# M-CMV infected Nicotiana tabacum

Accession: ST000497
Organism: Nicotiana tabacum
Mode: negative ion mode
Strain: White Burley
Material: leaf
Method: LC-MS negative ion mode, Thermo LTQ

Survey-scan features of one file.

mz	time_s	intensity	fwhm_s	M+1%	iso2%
400.2	122	8.5e2	3	-	-
586.4	122	6.5e2	3	-	-
277.1	123	8.0e2	2	-	-
251.2	123	6.8e2	3	-	-
388.4	123	6.7e2	4	-	-
206.6	123	2.1e3	6	-	-
371.2	123	1.2e3	2	-	-
246.6	124	7.2e2	3	-	-
504.2	124	3.8e3	2	20	-
318.6	124	2.0e3	13	-	-
407.2	124	1.6e3	1	30	-
382.2	124	1.2e3	2	-	-
288.2	124	8.3e2	6	-	-
636.4	125	7.2e2	3	-	-
403.1	125	6.6e2	7	-	-
155.0	125	2.4e3	4	-	-
449.1	125	2.3e3	2	29	12
156.1	125	1.3e3	4	-	-
244.7	125	1.2e3	7	-	-
624.2	125	7.4e2	3	-	-
335.8	126	7.0e2	4	-	-
353.2	126	6.4e2	4	-	-
250.9	127	1.2e3	2	-	-
182.0	127	3.4e3	2	-	-
337.1	127	3.1e3	2	29	30
178.4	127	2.0e3	6	-	-
289.1	127	1.3e3	3	-	-
160.1	127	9.0e2	3	-	-
553.3	127	7.1e2	4	-	-
592.3	128	3.6e3	2	24	-
221.0	128	1.0e3	4	-	-
244.9	128	8.6e2	2	-	-
267.0	128	8.0e2	6	-	-
317.5	128	7.4e2	5	-	-
239.0	128	7.3e2	35	-	-
263.1	128	6.2e2	4	-	-
595.1	129	7.0e2	2	-	-
349.3	129	3.7e3	2	25	-
231.1	129	1.3e3	3	-	-
428.5	129	1.0e3	2	-	-
307.9	129	3.0e3	3	-	-
529.3	129	3.0e3	1	-	-
188.2	129	2.1e3	2	-	-
248.1	129	1.8e3	3	-	-
264.2	129	1.2e3	3	-	-
266.0	129	8.9e2	3	-	-
516.7	129	8.8e2	4	-	-
272.2	129	8.4e2	2	-	-
446.3	129	7.2e2	5	-	-
623.7	130	4.0e3	1	-	-
244.2	130	2.8e3	2	-	-
650.5	130	2.8e3	2	29	-
872.6	130	2.4e3	3	-	-
414.1	130	2.0e3	3	-	-
222.2	130	2.0e3	5	-	-
621.5	130	1.1e3	2	-	-
855.3	130	1.0e3	2	-	-
517.2	130	6.8e2	3	-	-
278.2	130	6.6e2	3	-	-
731.1	130	5.9e2	2	-	-
447.3	130	5.9e2	3	-	-
857.9	130	5.8e2	4	-	-
292.1	130	4.0e3	2	19	-
663.4	130	3.2e3	2	-	-
647.2	130	2.1e3	2	-	-
271.0	130	1.9e3	3	-	-
454.4	130	1.7e3	2	-	-
268.2	130	6.9e2	2	-	-
497.3	130	6.8e2	3	-	-
307.1	130	6.4e2	4	-	-
959.3	130	6.1e2	2	-	-
415.2	131	3.9e3	3	-	-
438.3	131	2.1e3	2	-	-
302.0	131	1.6e3	3	-	-
451.3	131	1.3e3	1	-	-
230.2	131	1.3e3	4	-	-
321.3	131	9.6e2	5	-	-
262.2	131	9.5e2	4	-	-
249.0	131	1.5e3	2	-	-
434.3	131	1.4e3	2	40	-
450.3	131	1.0e3	2	-	-
638.4	131	8.7e2	3	60	-
644.4	131	5.8e2	3	-	-
407.0	132	5.3e3	2	-	-
429.3	132	1.7e3	2	44	-
286.8	132	1.5e3	3	-	-
302.8	132	1.4e3	2	-	-
411.4	132	1.1e3	2	-	-
633.4	132	8.3e2	2	-	-
273.0	132	7.1e2	2	-	-
373.1	132	6.4e2	2	-	-
409.2	132	5.9e2	3	-	-
251.0	132	1.1e3	7	-	-
316.7	132	7.7e2	3	-	-
258.4	132	6.8e2	4	-	-
289.1	133	4.2e3	3	9	-
245.0	133	2.4e3	2	-	-
201.2	133	2.3e3	6	-	-
485.5	133	6.1e2	3	-	-
329.3	133	7.2e2	18	-	-
431.3	133	6.3e2	4	-	-
386.3	133	6.2e2	3	-	-
222.7	134	4.6e3	26	-	-
160.3	134	1.2e3	8	-	-
339.2	134	9.4e2	7	-	-
447.2	134	6.0e2	6	-	-
403.0	134	5.9e2	2	-	-
411.2	134	8.5e2	2	-	-
247.1	134	7.9e2	4	-	-
357.2	135	8.7e2	2	-	-
449.3	135	8.6e2	3	-	-
365.2	135	6.6e2	4	-	-
286.3	135	6.2e2	3	-	-
351.1	136	4.6e3	2	18	-
192.8	136	3.7e3	34	-	-
417.4	136	2.7e3	2	-	-
389.1	136	1.4e3	2	41	-
517.3	136	9.1e2	3	40	-
384.9	136	8.3e2	2	-	-
292.9	136	6.4e2	3	-	-
461.2	137	1.9e3	4	34	-
433.3	137	1.9e3	2	-	-
434.3	137	1.3e3	2	-	-
233.1	137	9.8e2	4	-	-
495.0	137	7.6e2	4	-	-
363.3	137	6.4e2	3	-	-
569.3	137	6.1e2	8	-	-
222.1	137	1.4e3	4	-	-
368.1	137	1.4e3	2	-	-
536.3	137	1.1e3	3	-	-
246.2	137	8.7e2	12	-	-
178.3	138	1.9e3	4	-	-
407.4	138	9.9e2	2	-	-
592.1	138	9.3e2	1	-	-
218.0	138	7.4e2	8	-	-
423.0	138	7.3e2	4	-	-
398.7	138	3.0e3	1	-	-
421.0	138	1.4e3	2	-	-
398.1	138	1.4e3	2	-	-
400.0	138	1.0e3	2	-	-
258.5	138	6.9e2	4	-	-
321.2	139	8.9e2	2	-	-
399.4	139	8.4e2	3	-	-
194.0	139	6.0e2	12	-	-
455.1	139	1.3e3	2	-	-
513.2	140	4.4e3	17	-	-
215.1	140	1.4e3	2	-	-
393.3	140	1.3e3	2	18	-
344.1	140	6.2e2	8	-	-
361.2	140	1.1e3	3	-	-
424.2	140	1.0e3	5	-	-
307.2	141	4.4e3	2	-	-
289.2	141	1.5e3	2	-	-
272.3	141	6.6e2	6	-	-
417.3	141	2.2e3	2	-	-
418.4	141	1.1e3	3	-	-
265.1	141	9.9e2	3	-	-
182.1	141	9.8e2	44	-	-
479.3	141	8.2e2	2	-	-
416.3	141	8.1e2	5	-	-
597.0	141	7.8e2	4	-	-
462.2	141	7.8e2	3	-	-
463.1	141	6.9e2	2	-	-
358.5	141	6.6e2	14	-	-
349.2	142	1.6e3	2	-	-
480.4	142	6.3e2	6	43	-
250.3	142	1.8e3	5	-	-
313.2	142	7.9e2	5	-	-
551.3	142	7.8e2	3	-	-
526.1	143	9.2e2	4	-	-
324.8	143	7.6e2	3	-	-
567.5	143	1.3e3	2	44	-
377.4	143	1.2e3	2	-	-
445.4	143	8.1e2	5	-	-
356.3	144	1.0e3	3	-	-
222.1	144	9.9e2	3	-	-
277.1	144	8.0e2	4	-	-
595.3	144	7.0e2	2	-	-
344.7	144	6.1e2	7	-	-
192.2	144	1.6e3	14	-	-
371.1	144	1.0e3	4	-	-
322.9	144	9.7e2	3	-	-
350.4	144	7.2e2	8	-	-
314.4	144	6.5e2	4	-	-
471.3	144	6.3e2	5	-	-
230.1	145	8.3e2	3	-	-
482.3	145	6.5e2	4	-	-
426.2	145	6.5e2	3	-	-
321.3	145	7.2e2	4	-	-
412.3	145	6.8e2	6	-	-
260.9	145	5.9e2	9	-	-
266.8	146	9.1e2	5	-	-
359.1	146	8.1e2	4	-	-
163.0	146	4.9e3	32	-	-
441.3	146	1.3e3	3	32	-
400.0	146	7.6e2	4	-	-
178.4	147	2.3e3	6	-	-
486.3	147	1.3e3	3	45	-
433.2	147	1.1e3	3	-	-
311.0	147	7.1e2	5	-	-
263.1	147	2.9e3	2	-	-
194.9	147	1.3e3	25	-	-
820.2	147	9.9e2	2	-	-
420.3	147	7.6e2	9	-	-
537.3	147	6.7e2	4	-	-
450.3	147	6.4e2	17	-	-
385.0	147	5.8e2	12	-	-
536.9	148	8.8e2	5	-	-
488.3	148	7.8e2	6	-	-
483.7	148	6.3e2	3	-	-
435.0	148	6.0e2	6	-	-
258.3	148	5.9e2	4	-	-
367.3	148	1.3e3	3	36	-
533.2	148	1.2e3	1	55	-
565.1	148	6.9e2	6	-	-
515.1	149	2.6e3	2	46	-
431.3	149	1.3e3	2	-	-
509.1	149	1.3e3	2	33	-
221.0	149	1.3e3	3	-	-
280.5	149	7.0e2	8	-	-
362.1	149	6.1e2	5	-	-
527.2	149	5.8e2	10	-	-
514.4	149	1.9e3	3	-	-
485.0	149	1.1e3	3	-	-
397.3	149	7.1e2	10	-	-
349.2	150	3.6e3	2	-	-
424.3	150	1.0e3	2	-	-
528.3	150	7.0e2	5	-	-
374.7	150	6.9e2	3	-	-
417.3	150	2.9e3	2	35	-
160.2	150	1.1e3	15	-	-
365.5	150	6.4e2	4	-	-
272.6	150	6.0e2	3	-	-
416.5	151	1.0e3	6	-	-
278.4	151	9.6e2	9	-	-
569.1	151	7.4e2	2	50	-
190.3	151	1.8e3	4	-	-
612.7	151	6.0e2	5	-	-
206.3	152	1.3e3	7	-	-
416.2	152	9.8e2	4	-	-
191.1	152	2.8e3	2	-	-
353.0	152	2.4e3	3	33	-
439.3	153	1.4e3	2	-	-
415.2	153	6.0e2	1	-	-
615.3	153	6.0e2	4	-	-
344.3	153	9.5e2	2	-	-
419.2	153	6.3e2	10	-	-
265.1	153	5.9e2	5	-	-
178.3	154	1.8e3	4	-	-
433.3	154	1.1e3	2	-	-
220.3	154	8.6e2	13	-	-
451.1	154	8.1e2	3	-	-
327.1	154	7.9e2	2	-	-
741.6	154	6.6e2	3	-	-
407.1	154	6.5e2	6	-	-
434.3	154	6.5e2	4	-	-
320.2	154	3.0e3	2	25	-
361.1	154	1.6e3	2	-	-
397.1	154	1.1e3	3	-	-
449.2	154	6.5e2	10	-	-
714.3	154	5.8e2	5	-	-
467.2	155	5.5e3	2	23	9
285.1	155	2.2e3	4	30	18
260.8	155	1.1e3	5	-	-
357.3	155	1.1e3	2	-	-
365.2	155	9.5e2	3	-	-
329.1	155	7.6e2	4	-	-
428.9	155	7.6e2	3	-	-
505.4	155	5.9e2	4	-	-
266.6	155	1.1e3	2	-	-
258.4	155	9.6e2	1	-	-
499.4	155	8.9e2	3	-	-
455.2	155	7.6e2	4	-	-
389.1	155	7.5e2	10	-	-
261.1	155	6.2e2	10	-	-
219.0	156	2.2e3	2	-	-
427.1	156	7.8e2	5	-	-
254.5	156	2.7e3	22	-	-
250.8	156	1.8e3	9	-	-
403.2	156	1.3e3	3	-	-
816.4	157	1.4e3	3	-	-
405.0	157	1.2e3	3	-	-
442.2	157	1.5e3	2	-	-
215.1	157	1.2e3	3	-	-
276.0	157	9.3e2	3	-	-
611.0	157	6.8e2	7	-	-
263.1	158	2.4e3	2	-	-
830.4	158	1.6e3	3	33	-
553.2	158	8.9e2	2	33	-
587.4	158	6.5e2	2	-	-
429.2	158	6.4e2	7	-	-
342.2	158	1.0e3	2	-	-
393.0	158	6.0e2	2	-	-
567.0	158	5.9e2	5	-	-
354.8	159	3.1e3	2	30	-
354.2	159	2.9e3	2	-	-
463.2	159	1.4e3	3	-	-
464.3	159	8.4e2	3	-	-
376.8	159	6.1e2	3	-	-
191.0	160	3.1e3	4	-	-
311.1	160	1.4e3	3	33	-
518.3	160	7.2e2	3	-	-
373.0	160	7.0e2	18	-	-
484.3	160	6.9e2	5	-	-
482.3	160	6.7e2	9	-	-
571.2	160	6.3e2	6	-	-
365.2	161	1.5e3	2	33	-
120.1	161	1.4e3	23	-	-
467.3	161	1.2e3	3	-	-
431.2	161	5.0e3	2	19	-
229.0	161	1.5e3	32	-	-
341.1	161	9.3e2	6	-	-
176.1	161	8.1e2	9	-	-
272.5	161	6.7e2	4	-	-
278.5	161	5.9e2	9	-	-
275.1	162	1.4e3	3	-	-
437.0	162	9.7e2	2	-	-
525.2	162	7.0e2	7	-	-
465.2	162	6.6e2	3	-	-
222.1	162	1.4e3	4	-	-
517.1	162	9.7e2	7	-	-
357.2	162	7.7e2	7	-	-
472.5	162	5.9e2	2	-	-
235.1	163	3.3e3	2	-	-
619.1	163	1.8e3	2	-	-
481.2	163	1.3e3	7	-	-
272.9	163	8.1e2	1	-	-
82.1	163	6.0e2	3	-	-
236.7	163	3.2e3	44	-	-
415.1	163	2.0e3	2	-	-
434.7	163	7.7e2	7	-	-
261.1	164	1.8e3	2	24	-
156.2	164	8.7e2	11	-	-
271.2	164	7.4e2	3	-	-
363.1	164	7.1e2	5	-	-
609.9	164	6.5e2	1	-	-
495.1	164	6.3e2	13	-	-
435.2	164	6.1e2	11	-	-
475.4	164	6.1e2	2	-	-
345.1	164	7.5e2	3	-	-
496.8	164	6.9e2	7	-	-
316.3	164	6.4e2	4	-	-
417.3	165	1.2e3	7	-	-
480.7	165	7.6e2	3	-	-
301.1	165	6.1e2	11	-	-
320.1	165	2.2e3	2	35	-
250.6	165	2.2e3	13	-	-
367.2	165	1.3e3	10	-	-
281.1	165	1.2e3	7	-	-
386.9	165	9.0e2	4	-	-
194.0	165	8.1e2	9	-	-
577.3	165	6.1e2	4	-	-
420.3	165	6.0e2	2	-	-
593.3	165	6.0e2	12	-	-
470.9	166	2.1e3	2	-	-
769.5	166	1.1e3	2	-	-
350.3	166	1.0e3	3	-	-
278.9	166	8.7e2	2	-	-
547.9	166	6.5e2	3	-	-
539.3	166	8.0e2	8	-	-
314.9	166	7.0e2	11	-	-
286.9	166	6.7e2	4	-	-
285.9	166	6.5e2	3	-	-
432.7	166	6.2e2	3	-	-
174.1	166	6.1e2	10	-	-
317.2	166	6.1e2	9	-	-
683.1	167	4.4e3	2	33	-
189.0	167	1.4e3	12	-	-
682.5	167	1.1e3	3	-	-
347.0	167	1.0e3	2	-	-
368.3	167	7.8e2	5	-	-
472.4	167	2.8e3	3	25	-
500.9	167	2.3e3	2	26	-
670.3	167	1.2e3	2	35	-
297.2	167	1.0e3	17	-	-
406.2	167	8.0e2	2	-	-
224.0	167	7.9e2	3	-	-
202.1	167	7.4e2	8	-	-
641.1	167	6.3e2	4	-	-
494.5	167	6.0e2	7	-	-
387.3	168	1.3e3	2	-	-
244.6	168	1.1e3	6	-	-
266.8	168	1.0e3	15	-	-
449.3	168	8.6e2	8	-	-
388.4	168	8.3e2	2	-	-
549.1	168	6.4e2	4	-	-
279.3	168	6.1e2	3	-	-
788.2	168	6.0e2	2	-	-
395.0	168	1.8e3	2	33	-
697.1	169	3.5e3	3	29	16
471.3	169	7.7e2	3	-	-
428.4	169	7.4e2	14	-	-
192.2	169	1.3e3	5	-	-
310.7	169	6.5e2	4	-	-
515.2	170	1.6e3	2	45	-
502.6	170	7.0e2	4	-	-
250.2	170	1.1e3	3	-	-
338.9	170	6.1e2	5	-	-
548.6	170	6.0e2	5	-	-
537.1	171	1.8e3	3	44	-
